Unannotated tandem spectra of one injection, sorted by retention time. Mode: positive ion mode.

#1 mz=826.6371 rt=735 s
167.069 7
405.321 4
826.637 100

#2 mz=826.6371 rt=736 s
155.043 5
298.273 3
383.212 1
385.287 5
484.320 7
559.463 2
565.428 1
571.477 1
782.589 2
826.636 100

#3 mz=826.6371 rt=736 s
137.133 19
185.044 24
307.253 24
400.245 8
416.350 16
456.295 19
472.382 13
474.299 25
500.339 37
513.313 22
546.464 17
646.575 2
826.641 100

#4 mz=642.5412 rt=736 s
203.178 11
347.227 5
421.344 4
587.403 2
624.491 6
625.592 11
642.543 100

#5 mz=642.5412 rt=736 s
57.071 18
84.042 16
184.204 12
255.249 4
282.273 12
330.239 6
348.296 5
377.322 21
401.280 8
418.291 15
627.547 10
628.521 12
642.543 100

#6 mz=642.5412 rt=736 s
74.059 18
137.082 14
154.087 63
210.220 55
221.135 32
264.265 69
296.206 44
394.351 100
558.492 29

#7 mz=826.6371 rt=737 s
432.372 2
465.314 8
646.408 1
812.831 2
816.369 1
826.636 100

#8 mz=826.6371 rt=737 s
131.089 2
200.034 12
210.977 6
271.168 2
389.274 3
439.322 4
531.360 1
559.470 5
673.849 3
762.518 1
768.480 3
781.549 2
785.566 2
825.061 2
826.635 100

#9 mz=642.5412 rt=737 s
60.043 15
164.915 7
195.085 1
269.243 1
459.282 2
608.498 8
625.605 4
642.541 100

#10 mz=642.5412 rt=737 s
74.062 39
123.081 86
170.154 60
173.131 45
189.161 10
294.281 26
301.222 38
374.303 34
380.264 28
628.525 29
642.545 100

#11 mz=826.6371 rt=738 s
656.872 3
784.398 1
826.634 100

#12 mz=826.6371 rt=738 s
168.075 15
168.103 1
207.113 9
295.198 12
511.130 2
574.336 3
671.507 7
782.560 4
808.618 3
826.636 100

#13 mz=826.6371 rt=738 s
91.052 43
113.095 37
142.937 19
189.970 26
488.320 13
516.363 19
664.586 7
809.629 1
826.637 100

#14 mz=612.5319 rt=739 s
83.084 12
89.059 28
150.136 20
160.079 5
168.965 6
179.122 5
206.159 24
237.162 9
264.273 6
273.181 9
275.177 14
291.193 11
317.231 4
540.378 13
612.535 100

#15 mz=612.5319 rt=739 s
91.055 81
93.072 100
117.066 55
138.052 49
143.082 96
143.108 3

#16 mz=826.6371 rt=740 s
398.238 3
527.208 3
765.535 4
794.558 1
826.636 100

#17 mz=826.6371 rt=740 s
561.370 3
572.467 12
721.526 15
826.637 100

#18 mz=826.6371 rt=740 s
121.100 16
136.072 28
191.175 8
255.226 1
290.284 21
309.267 11
321.240 10
474.298 16
488.309 15
502.346 6
600.496 2
646.589 2
664.578 8
665.569 7
695.434 9
809.768 2
810.628 11
826.636 100

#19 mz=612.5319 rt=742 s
73.066 3
82.028 4
123.118 6
125.046 7
139.067 4
149.080 3
175.150 4
210.104 3
241.263 6
250.143 8
278.206 5
299.302 2
307.242 7
317.232 8
332.287 7
347.311 3
363.302 4
364.316 4
400.319 6
416.345 4
594.527 3
612.530 100

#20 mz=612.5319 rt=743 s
201.126 1
248.199 1
284.267 1
415.249 1
612.532 100

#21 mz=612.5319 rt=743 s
121.049 21
135.113 9
138.051 11
148.072 2
162.089 6
246.182 2
268.258 5
360.699 2
402.333 2
421.888 5
594.512 7
612.531 100

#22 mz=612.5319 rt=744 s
115.073 2
261.236 1
529.266 1
595.506 1
612.532 100

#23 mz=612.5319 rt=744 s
57.033 16
97.066 10
107.036 7
137.095 4
181.102 9
191.143 4
237.175 6
359.348 1
376.289 3
416.352 3
612.529 100

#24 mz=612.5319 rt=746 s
71.048 3
369.254 2
415.251 1
595.475 3
612.532 100

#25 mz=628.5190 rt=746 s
161.130 34
161.148 19
164.928 31
179.177 74
265.165 31
357.357 100
466.421 82
610.571 36

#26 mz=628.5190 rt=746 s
96.081 100
219.212 37
219.231 13
274.251 56
365.216 50
586.531 20

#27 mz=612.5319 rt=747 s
609.401 1
612.532 100

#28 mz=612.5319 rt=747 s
119.084 32
152.065 60
256.228 36
317.260 24
402.340 14
402.975 7
417.359 19
594.518 23
612.536 100

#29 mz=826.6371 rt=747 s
73.064 17
396.188 7
644.350 12
660.279 1
826.636 100

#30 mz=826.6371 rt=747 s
113.042 6
199.025 9
211.148 5
463.311 10
489.323 9
545.325 3
601.397 4
620.467 2
693.462 1
767.555 5
826.632 100

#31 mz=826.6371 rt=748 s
97.025 34
297.179 15
430.207 11
441.279 24
441.320 3
457.297 30
502.303 9
517.324 17
534.256 19
536.127 10
569.403 7
647.582 18
710.563 15
770.508 4
783.590 9
826.629 100

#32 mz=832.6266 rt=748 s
297.079 1
404.348 1
505.334 1
661.512 1
699.449 1
790.596 1
793.448 1
832.626 100

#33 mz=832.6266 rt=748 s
95.009 10
112.048 11
180.138 6
185.040 4
186.045 5
203.051 9
214.087 9
285.227 13
329.136 5
404.351 25
405.348 15
411.229 6
418.365 17
447.270 7
482.293 12
494.310 10
636.439 13
652.569 6
653.556 5
713.466 5
761.535 6
832.621 100

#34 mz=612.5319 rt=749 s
107.035 19
147.113 6
238.131 14
454.331 1
594.525 4
612.532 100

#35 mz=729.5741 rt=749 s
250.050 9
304.124 3
417.305 10
492.337 1
576.415 3
611.420 5
683.526 1
684.526 1
684.565 3
685.550 2
696.534 3
729.575 100

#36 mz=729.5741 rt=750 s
91.054 12
136.038 5
336.147 8
417.309 100
418.305 15
419.307 7
668.537 3

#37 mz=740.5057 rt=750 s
148.074 7
302.208 2
437.321 4
478.357 3
493.349 5
522.337 3
558.419 5
574.404 6
576.379 2
584.417 2
602.399 2
626.437 2
639.286 3
642.431 3
650.502 2
685.552 2
694.496 6
697.572 3
711.508 9
711.536 2
713.511 2
740.506 100

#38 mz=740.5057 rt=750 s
71.084 26
148.108 18
153.052 22
166.086 17
178.084 13
188.142 11
249.168 26
254.114 21
337.275 14
421.304 11
433.262 18
449.355 22
516.367 17
545.376 12
672.517 13
694.503 56
695.505 32
695.567 26
695.727 11
712.509 11
725.536 14
740.504 100

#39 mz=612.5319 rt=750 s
60.044 20
192.155 15
219.134 24
246.182 3
260.196 7
351.382 23
594.515 16
612.530 100

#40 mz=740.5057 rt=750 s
153.050 10
235.165 9
331.658 2
507.355 4
516.368 6
517.404 9
527.408 3
585.391 3
594.448 3
628.525 3
650.467 3
659.544 5
664.500 2
666.495 2
672.525 5
673.506 3
682.470 2
682.506 2
694.508 11
695.511 3
697.451 3
740.504 100

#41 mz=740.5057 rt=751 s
55.056 16
57.032 30
69.068 31
71.087 20
75.043 30
132.079 16
153.051 25
159.115 31
282.208 21
397.220 17
417.302 22
418.315 16
442.222 19
478.354 19
651.475 18
685.541 23
694.501 100
695.504 24
696.512 22
696.570 18
714.514 24
740.509 33

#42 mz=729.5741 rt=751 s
209.099 2
417.304 15
488.377 2
507.366 4
517.406 8
561.403 1
585.428 2
629.446 4
683.524 4
684.537 3
685.536 2
703.430 3
722.760 2
729.574 100

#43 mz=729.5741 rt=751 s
137.024 4
372.132 5
403.271 5
417.308 100
418.311 22
419.319 2
435.313 5
436.328 3
459.320 4
462.299 6
476.381 3
683.565 2
686.556 5
712.469 4
729.572 85

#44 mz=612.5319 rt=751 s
107.033 8
120.041 17
125.043 8
180.096 16
321.087 8
334.309 5
438.368 6
594.519 5
612.528 100

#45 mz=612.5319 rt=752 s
67.015 100
189.162 27
248.187 20
260.194 22

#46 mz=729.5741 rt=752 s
179.201 1
251.092 6
278.183 1
308.102 3
417.267 3
417.310 3
417.664 4
432.343 1
615.397 3
619.406 5
626.438 2
628.412 1
629.397 3
656.507 2
659.430 2
667.506 3
683.526 1
684.587 1
685.555 2
716.509 1
729.574 100

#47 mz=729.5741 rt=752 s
142.937 7
216.138 6
321.167 7
361.195 3
362.172 13
374.223 7
375.210 8
417.307 55
418.310 52
419.314 13
435.311 3
446.350 2
451.230 7
555.428 2
658.449 2
661.440 4
666.546 3
668.557 5
670.552 8
683.506 13
684.551 4
729.574 100

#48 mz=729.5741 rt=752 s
68.084 2
406.323 3
417.306 100
418.311 45
419.236 3
419.314 13
420.973 2
683.581 6
684.552 5
684.593 9
685.545 3

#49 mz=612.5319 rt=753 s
181.119 2
595.660 1
612.532 100

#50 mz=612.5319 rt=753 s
66.007 13
130.091 13
152.065 14
360.322 4
594.516 1
612.532 100

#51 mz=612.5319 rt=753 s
89.060 78
89.089 22
139.054 64
225.164 100
225.195 4

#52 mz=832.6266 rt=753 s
309.107 1
490.062 1
699.539 2
718.439 1
832.625 100

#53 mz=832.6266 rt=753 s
273.219 2
306.151 2
474.384 3
480.290 6
504.396 1
574.371 2
720.462 1
757.677 1
776.157 1
817.528 2
832.625 100

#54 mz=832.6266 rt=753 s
81.071 7
84.017 16
85.102 8
113.021 11
125.096 8
125.131 11
126.028 11
154.046 10
167.028 5
185.049 5
203.048 5
316.130 12
404.349 16
447.271 7
461.296 5
480.295 14
481.293 4
494.311 11
637.437 9
699.624 5
830.637 5
832.624 100

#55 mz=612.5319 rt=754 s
81.071 13
120.040 22
120.069 1
133.087 8
138.053 12
162.089 3
187.109 21
187.140 1
233.170 6
307.216 6
336.309 12
594.517 5
612.534 100

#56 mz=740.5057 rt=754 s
190.123 6
414.261 5
527.403 10
557.418 6
572.401 4
598.444 6
599.455 2
616.456 2
636.451 2
681.524 4
682.450 3
685.536 9
686.556 6
694.499 29
694.783 3
695.508 8
696.495 6
710.822 5
711.498 2
714.858 4
715.495 3
740.505 100

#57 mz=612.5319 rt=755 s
568.425 2
612.531 100

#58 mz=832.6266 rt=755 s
326.376 2
326.771 1
355.072 4
438.211 3
636.443 3
637.469 2
750.361 1
832.626 100

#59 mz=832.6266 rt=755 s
96.018 1
112.014 1
137.132 4
142.940 2
165.070 3
404.350 1
418.357 1
456.389 1
457.265 4
474.388 1
551.320 3
636.435 1
652.551 1
788.627 2
803.603 1
816.288 1
832.627 100

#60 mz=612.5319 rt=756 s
120.088 4
161.127 4
278.242 3
416.389 8
610.209 2
610.260 1
612.532 100

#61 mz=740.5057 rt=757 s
308.137 1
321.273 4
330.203 1
448.348 7
461.386 3
486.263 3
529.391 1
557.417 1
563.373 3
630.549 2
672.508 2
682.473 5
689.490 2
694.143 2
694.502 19
695.508 6
710.506 7
711.507 4
722.489 3
740.506 100

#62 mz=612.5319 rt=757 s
255.210 2
594.528 5
612.531 100

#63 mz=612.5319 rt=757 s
79.053 4
107.084 100
109.099 53

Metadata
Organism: Tunicata
Mass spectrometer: 6545 Q-TOF LC/MS
Preparation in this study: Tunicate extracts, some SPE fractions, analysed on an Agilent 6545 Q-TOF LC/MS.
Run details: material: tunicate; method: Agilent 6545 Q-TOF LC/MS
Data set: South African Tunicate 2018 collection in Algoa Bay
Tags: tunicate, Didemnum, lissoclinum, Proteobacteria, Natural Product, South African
